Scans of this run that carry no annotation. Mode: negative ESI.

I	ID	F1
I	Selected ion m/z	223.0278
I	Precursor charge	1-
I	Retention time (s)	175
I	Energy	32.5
mz,INTENSITY
59.0123,52
61.9868,81
74.9896,52
223.0278,999
$$$$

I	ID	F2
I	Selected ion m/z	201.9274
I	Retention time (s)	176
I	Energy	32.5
mz,INTENSITY
51.0437,86
59.0124,999
60.0158,150
61.9868,155
92.1029,119
116.9270,254
126.1446,95
$$$$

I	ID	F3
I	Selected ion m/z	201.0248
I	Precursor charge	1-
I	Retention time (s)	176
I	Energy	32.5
mz,INTENSITY
59.0124,999
99.9243,51
157.0344,76
159.0142,22
201.0247,123
$$$$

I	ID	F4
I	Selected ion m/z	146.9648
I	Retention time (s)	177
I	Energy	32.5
mz,INTENSITY
61.9869,999
$$$$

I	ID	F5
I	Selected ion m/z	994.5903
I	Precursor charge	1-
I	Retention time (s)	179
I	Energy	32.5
mz,INTENSITY
83.0788,299
92.0981,999
92.1043,625
100.9708,290
200.9399,318
$$$$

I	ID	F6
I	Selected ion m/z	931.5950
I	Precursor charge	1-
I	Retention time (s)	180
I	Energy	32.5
mz,INTENSITY
92.1021,988
104.1373,684
120.1304,643
213.1447,680
231.1764,668
277.1820,832
290.3024,779
486.1369,737
655.4163,999
$$$$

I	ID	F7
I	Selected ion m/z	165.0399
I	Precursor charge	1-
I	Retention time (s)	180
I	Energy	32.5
mz,INTENSITY
74.9896,55
80.0085,23
83.0237,21
87.0382,24
91.0207,64
92.9999,42
138.0554,21
149.0084,999
149.0875,22
165.0399,211
$$$$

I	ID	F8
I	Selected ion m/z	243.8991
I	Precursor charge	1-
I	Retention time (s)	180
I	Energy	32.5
mz,INTENSITY
61.9869,999
115.9195,22
197.9058,300
243.8991,126
$$$$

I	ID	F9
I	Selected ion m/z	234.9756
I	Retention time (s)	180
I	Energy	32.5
mz,INTENSITY
59.0124,999
148.9380,35
207.1380,30
207.9515,50
$$$$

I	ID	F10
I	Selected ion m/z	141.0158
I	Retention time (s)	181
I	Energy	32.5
mz,INTENSITY
59.0124,999
$$$$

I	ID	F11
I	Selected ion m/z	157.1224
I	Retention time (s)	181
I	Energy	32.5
mz,INTENSITY
59.0124,114
91.0942,20
98.9377,114
113.0600,25
113.0959,45
113.9249,418
114.9327,31
126.9215,28
132.0941,23
157.1223,999
$$$$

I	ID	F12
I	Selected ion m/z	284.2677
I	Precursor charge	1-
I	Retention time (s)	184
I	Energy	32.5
mz,INTENSITY
64.9639,67
92.0998,96
141.1875,72
272.2344,70
284.2680,999
$$$$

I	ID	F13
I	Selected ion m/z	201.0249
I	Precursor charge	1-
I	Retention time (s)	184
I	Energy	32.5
mz,INTENSITY
59.0124,999
92.0993,68
92.1052,36
99.9244,63
157.0345,87
159.0141,47
195.7710,23
201.0245,118
$$$$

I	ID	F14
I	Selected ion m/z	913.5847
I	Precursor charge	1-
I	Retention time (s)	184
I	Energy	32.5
mz,INTENSITY
74.9889,143
240.2354,175
257.1545,507
262.2916,197
277.1815,300
693.1179,184
749.6978,189
784.1136,180
913.5888,999
$$$$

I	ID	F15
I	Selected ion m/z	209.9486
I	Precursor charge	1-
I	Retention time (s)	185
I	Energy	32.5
mz,INTENSITY
59.7923,20
60.3873,21
61.9869,999
69.4699,27
73.5695,22
82.2653,24
82.6907,24
106.6298,25
121.8213,25
209.9485,390
$$$$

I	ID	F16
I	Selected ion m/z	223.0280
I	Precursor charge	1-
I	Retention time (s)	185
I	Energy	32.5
mz,INTENSITY
59.0124,53
61.9869,113
63.9436,37
74.9887,47
99.9707,43
180.9410,50
200.8125,50
223.0279,999
$$$$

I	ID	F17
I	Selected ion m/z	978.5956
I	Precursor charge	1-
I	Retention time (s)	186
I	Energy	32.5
mz,INTENSITY
92.0974,684
92.1034,999
166.1129,382
199.9990,410
284.9807,383
315.9346,451
356.0346,481
442.0594,417
533.7408,426
$$$$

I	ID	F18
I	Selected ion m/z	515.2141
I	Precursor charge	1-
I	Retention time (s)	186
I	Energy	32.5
mz,INTENSITY
68.0885,123
92.1023,499
157.0203,145
226.2239,150
243.7849,140
299.3488,160
445.1388,188
468.4265,151
492.4049,163
515.2139,999
$$$$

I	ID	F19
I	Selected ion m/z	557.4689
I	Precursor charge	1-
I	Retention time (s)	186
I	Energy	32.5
mz,INTENSITY
61.0241,215
82.1175,209
101.0707,411
297.2899,739
339.3009,559
557.4716,999
$$$$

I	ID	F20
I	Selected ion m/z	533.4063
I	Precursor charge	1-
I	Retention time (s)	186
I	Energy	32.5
mz,INTENSITY
59.0123,999
85.0093,151
87.8776,165
219.0860,227
387.2755,198
457.3551,294
473.3878,845
$$$$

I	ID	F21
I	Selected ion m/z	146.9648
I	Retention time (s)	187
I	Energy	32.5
mz,INTENSITY
61.9869,999
92.1026,25
$$$$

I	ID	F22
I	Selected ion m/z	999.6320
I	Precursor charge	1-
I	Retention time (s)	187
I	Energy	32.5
mz,INTENSITY
83.0236,999
109.1124,176
281.2758,155
539.8760,160
$$$$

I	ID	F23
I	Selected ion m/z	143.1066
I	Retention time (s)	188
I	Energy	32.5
mz,INTENSITY
57.9922,31
59.0124,56
61.0166,23
69.0667,23
83.0489,29
85.0028,294
87.0071,29
97.0099,27
99.0801,72
99.9243,80
102.0062,21
115.9194,117
125.0591,29
143.1065,999
$$$$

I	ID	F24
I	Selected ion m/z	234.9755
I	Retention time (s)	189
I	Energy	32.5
mz,INTENSITY
59.0124,999
92.1025,26
107.9489,22
131.9708,20
174.8038,21
207.9514,67
$$$$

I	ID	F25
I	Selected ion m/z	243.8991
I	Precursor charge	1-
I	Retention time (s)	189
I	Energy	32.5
mz,INTENSITY
51.4292,58
51.7613,56
61.9869,999
63.8506,56
69.5009,52
115.9189,109
123.3281,63
127.2199,58
193.7370,62
197.9068,158
221.2905,76
$$$$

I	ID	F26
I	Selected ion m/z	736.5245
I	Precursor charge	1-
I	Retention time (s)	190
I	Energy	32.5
mz,INTENSITY
61.9868,999
74.0591,58
78.9575,202
92.0978,149
92.1039,112
168.0420,81
179.7783,66
227.2002,142
507.9265,80
$$$$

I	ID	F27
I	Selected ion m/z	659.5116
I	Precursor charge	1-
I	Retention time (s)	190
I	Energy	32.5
mz,INTENSITY
57.0473,124
78.9573,999
87.9340,136
92.0998,286
153.1213,143
168.0417,786
190.8645,190
333.2412,152
391.3406,176
401.3777,188
433.9134,157
488.9039,172
508.6535,157
644.1763,163
654.0057,188
659.5151,595
$$$$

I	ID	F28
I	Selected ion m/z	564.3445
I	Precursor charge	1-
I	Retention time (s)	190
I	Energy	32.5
mz,INTENSITY
66.0187,210
68.8852,214
92.1022,288
215.8126,247
249.0939,301
407.7919,286
564.3441,999
$$$$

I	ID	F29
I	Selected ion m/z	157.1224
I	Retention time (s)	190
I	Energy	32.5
mz,INTENSITY
59.0123,91
85.0646,27
97.0650,27
97.9309,28
98.9380,142
113.0955,46
113.9249,473
114.9326,55
140.9032,23
157.1223,999
$$$$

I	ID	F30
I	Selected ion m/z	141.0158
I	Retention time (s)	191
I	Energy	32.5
mz,INTENSITY
59.0124,999
$$$$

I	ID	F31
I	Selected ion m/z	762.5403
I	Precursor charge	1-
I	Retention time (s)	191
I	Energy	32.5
mz,INTENSITY
61.9868,999
78.9575,135
92.1010,156
168.0423,89
253.2182,53
685.5353,43
688.5386,74
744.5665,41
$$$$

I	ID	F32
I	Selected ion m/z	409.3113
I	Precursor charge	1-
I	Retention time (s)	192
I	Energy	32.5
mz,INTENSITY
65.2950,34
65.4334,41
77.3996,39
145.4405,38
157.8289,46
409.3106,999
$$$$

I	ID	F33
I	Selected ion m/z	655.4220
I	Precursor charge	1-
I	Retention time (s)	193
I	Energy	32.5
mz,INTENSITY
59.0124,999
92.1009,251
117.9693,185
188.1694,212
277.1811,768
347.2220,349
437.2547,800
655.4208,402
$$$$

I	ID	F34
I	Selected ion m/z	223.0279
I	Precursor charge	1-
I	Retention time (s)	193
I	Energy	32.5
mz,INTENSITY
59.0123,17
74.9893,49
92.1002,15
92.9997,25
149.0078,23
189.0641,13
206.9959,21
223.0278,999
$$$$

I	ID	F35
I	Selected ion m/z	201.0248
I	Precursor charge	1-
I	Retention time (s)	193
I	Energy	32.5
mz,INTENSITY
59.0124,999
99.9245,47
157.0345,75
159.0135,32
201.0246,154
$$$$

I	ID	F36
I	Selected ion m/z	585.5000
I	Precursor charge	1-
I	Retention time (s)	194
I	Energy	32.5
mz,INTENSITY
59.9663,133
92.1026,508
101.0706,439
152.1903,167
325.3222,575
350.6971,151
367.3334,550
585.4996,999
$$$$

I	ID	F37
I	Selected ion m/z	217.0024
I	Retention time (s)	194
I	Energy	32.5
mz,INTENSITY
59.0123,999
90.9701,24
92.0988,63
174.9916,399
193.1365,21
217.0027,183
$$$$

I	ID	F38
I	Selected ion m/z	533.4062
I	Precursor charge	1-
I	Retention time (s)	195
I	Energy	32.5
mz,INTENSITY
59.0124,999
60.0195,56
92.1024,73
124.0074,62
124.8524,62
144.8409,72
219.0870,165
288.2614,67
457.3544,130
473.3847,802
522.7341,69
$$$$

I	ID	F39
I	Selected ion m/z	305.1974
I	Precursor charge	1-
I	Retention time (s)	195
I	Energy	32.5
mz,INTENSITY
59.0124,250
75.9877,120
92.0968,266
92.1030,517
219.0878,999
285.9499,142
289.1662,490
305.1972,705
$$$$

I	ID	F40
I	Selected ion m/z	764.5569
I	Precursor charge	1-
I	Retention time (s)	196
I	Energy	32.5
mz,INTENSITY
59.0123,36
61.9869,999
78.9575,158
92.1022,57
168.0417,103
227.2010,206
255.2330,182
428.9803,21
687.5427,51
690.5562,72
$$$$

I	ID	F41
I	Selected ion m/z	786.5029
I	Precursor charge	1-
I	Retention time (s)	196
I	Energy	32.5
mz,INTENSITY
57.9413,96
78.9575,237
132.0688,124
136.0170,107
232.9400,136
252.9408,113
279.2332,673
283.2411,172
287.9688,122
303.2328,999
327.2323,220
457.6755,118
$$$$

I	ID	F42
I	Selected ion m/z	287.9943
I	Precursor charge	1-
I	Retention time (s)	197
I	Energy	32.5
mz,INTENSITY
59.0124,999
92.1022,164
119.9431,59
203.9714,59
213.0089,64
$$$$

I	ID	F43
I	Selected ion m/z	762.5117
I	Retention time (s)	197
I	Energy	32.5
mz,INTENSITY
59.0123,57
78.9575,999
92.0983,23
122.9838,31
140.0107,44
168.0421,785
169.0458,75
196.0376,22
259.2424,21
279.2329,222
303.2328,271
687.5455,67
688.5483,722
688.6686,24
$$$$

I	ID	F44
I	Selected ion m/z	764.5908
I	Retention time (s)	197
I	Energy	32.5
mz,INTENSITY
59.0124,44
61.9869,999
78.9575,147
168.0422,119
227.2014,165
255.2318,150
280.2350,27
303.2318,40
304.2366,39
687.5496,41
690.5519,49
$$$$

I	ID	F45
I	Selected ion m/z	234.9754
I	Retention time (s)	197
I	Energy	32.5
mz,INTENSITY
59.0123,999
92.0983,36
92.1038,28
131.9710,27
148.9380,20
175.9615,27
207.9516,57
$$$$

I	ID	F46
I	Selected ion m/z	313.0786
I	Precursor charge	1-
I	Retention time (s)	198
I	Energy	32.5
mz,INTENSITY
74.9809,40
74.9893,135
91.0206,999
92.9998,61
159.8513,40
$$$$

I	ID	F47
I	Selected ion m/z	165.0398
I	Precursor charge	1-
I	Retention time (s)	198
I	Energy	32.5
mz,INTENSITY
74.9891,57
91.0206,39
121.0284,30
149.0084,999
165.0398,219
$$$$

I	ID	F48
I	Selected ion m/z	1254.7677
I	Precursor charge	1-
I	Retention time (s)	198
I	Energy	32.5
mz,INTENSITY
92.1005,999
117.0622,187
352.6750,176
397.9531,176
417.2971,197
662.2871,237
704.8627,193
881.5887,214
$$$$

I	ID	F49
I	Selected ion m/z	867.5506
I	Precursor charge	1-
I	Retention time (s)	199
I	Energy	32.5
mz,INTENSITY
61.9869,999
72.9943,76
254.8741,93
256.2356,118
279.2337,143
299.3695,92
305.2450,123
306.2504,147
310.7766,102
341.8925,93
463.1189,111
519.8085,91
582.4342,99
589.0689,100
728.3075,97
$$$$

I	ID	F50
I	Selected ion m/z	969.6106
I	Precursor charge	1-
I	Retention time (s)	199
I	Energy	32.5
mz,INTENSITY
71.0124,442
75.9548,360
83.0123,446
205.1588,566
283.0380,355
372.9508,338
473.7628,299
533.2750,619
599.9394,329
637.8104,419
675.2993,349
718.0551,376
751.4435,999
$$$$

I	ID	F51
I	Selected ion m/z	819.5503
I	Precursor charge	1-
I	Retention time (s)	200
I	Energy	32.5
mz,INTENSITY
59.0123,47
61.9869,999
92.0998,36
255.2326,87
256.2368,73
257.2403,50
279.2328,161
280.2364,204
281.2394,122
282.2430,32
$$$$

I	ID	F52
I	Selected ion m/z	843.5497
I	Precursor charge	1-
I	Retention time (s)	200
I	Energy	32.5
mz,INTENSITY
59.0124,81
61.9868,999
78.9578,81
89.9621,67
92.0967,61
92.1017,207
168.0423,115
219.2231,59
230.0350,62
255.2324,98
279.2328,697
280.2353,563
281.2484,498
282.2524,400
291.1327,66
303.2306,83
304.2376,176
305.2404,66
769.5554,77
$$$$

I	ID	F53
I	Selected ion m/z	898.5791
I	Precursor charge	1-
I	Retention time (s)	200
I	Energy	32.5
mz,INTENSITY
92.1005,280
141.0158,999
180.9329,79
212.7690,73
279.2340,81
296.2484,87
363.4501,82
511.9618,99
$$$$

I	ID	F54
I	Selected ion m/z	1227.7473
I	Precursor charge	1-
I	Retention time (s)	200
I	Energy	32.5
mz,INTENSITY
92.0990,999
92.1046,541
125.0573,332
409.9939,343
636.2980,365
720.2372,393
$$$$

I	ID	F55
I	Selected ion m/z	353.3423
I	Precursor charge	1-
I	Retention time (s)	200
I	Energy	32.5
mz,INTENSITY
92.1035,125
103.1363,152
148.0961,127
222.7665,135
229.8894,137
353.3434,999
$$$$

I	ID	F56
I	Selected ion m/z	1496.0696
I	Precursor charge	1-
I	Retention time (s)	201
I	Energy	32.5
mz,INTENSITY
108.4347,236
145.0545,332
154.3124,245
255.2332,374
267.6596,259
303.2338,999
$$$$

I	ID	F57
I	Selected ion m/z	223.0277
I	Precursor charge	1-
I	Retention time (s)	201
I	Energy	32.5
mz,INTENSITY
59.0123,17
74.9892,54
92.0976,24
92.1034,26
92.9997,15
107.0403,10
131.0684,11
149.0083,32
206.9962,22
223.0278,999
$$$$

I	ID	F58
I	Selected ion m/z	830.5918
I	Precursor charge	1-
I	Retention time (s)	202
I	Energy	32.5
mz,INTENSITY
59.0122,133
92.0978,105
92.1037,83
140.8773,51
152.9938,50
166.0986,50
212.2236,40
228.1115,45
235.1297,50
245.2345,47
269.2486,349
279.2329,999
281.2477,88
324.7581,43
756.5405,59
776.6026,51
784.9673,55
$$$$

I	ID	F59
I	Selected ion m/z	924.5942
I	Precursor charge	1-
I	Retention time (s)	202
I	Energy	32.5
mz,INTENSITY
78.2335,160
92.1008,491
95.6534,161
99.3507,165
104.8345,168
111.4557,195
112.9293,166
127.4546,204
141.0157,999
$$$$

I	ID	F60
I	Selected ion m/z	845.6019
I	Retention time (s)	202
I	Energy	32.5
mz,INTENSITY
59.0123,63
61.9869,999
255.2316,48
279.2316,55
281.2437,61
305.2498,68
306.2521,96
370.1467,43
517.2106,40
748.2446,42
$$$$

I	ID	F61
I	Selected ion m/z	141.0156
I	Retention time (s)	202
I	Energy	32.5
mz,INTENSITY
59.0124,999
$$$$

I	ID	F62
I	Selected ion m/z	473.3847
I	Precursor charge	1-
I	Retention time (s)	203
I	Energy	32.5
mz,INTENSITY
172.2083,48
188.9698,42
219.0873,355
288.7119,41
387.2758,332
457.3529,373
473.3855,999
$$$$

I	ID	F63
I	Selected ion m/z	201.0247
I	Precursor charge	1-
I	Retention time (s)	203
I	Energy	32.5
mz,INTENSITY
59.0124,999
92.0993,42
157.0344,69
201.0252,143
$$$$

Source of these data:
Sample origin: Homo sapiens
Mass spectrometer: Thermo Q Exactive Orbitrap
Material: cultured CD34+-derived reticulocytes
Extract: MeOH:MeCN:H2O (5:3:2)
Method: lipidomics, negative mode
Title: Complete absence of GLUT1 does not impair human terminal erythroid differentiation
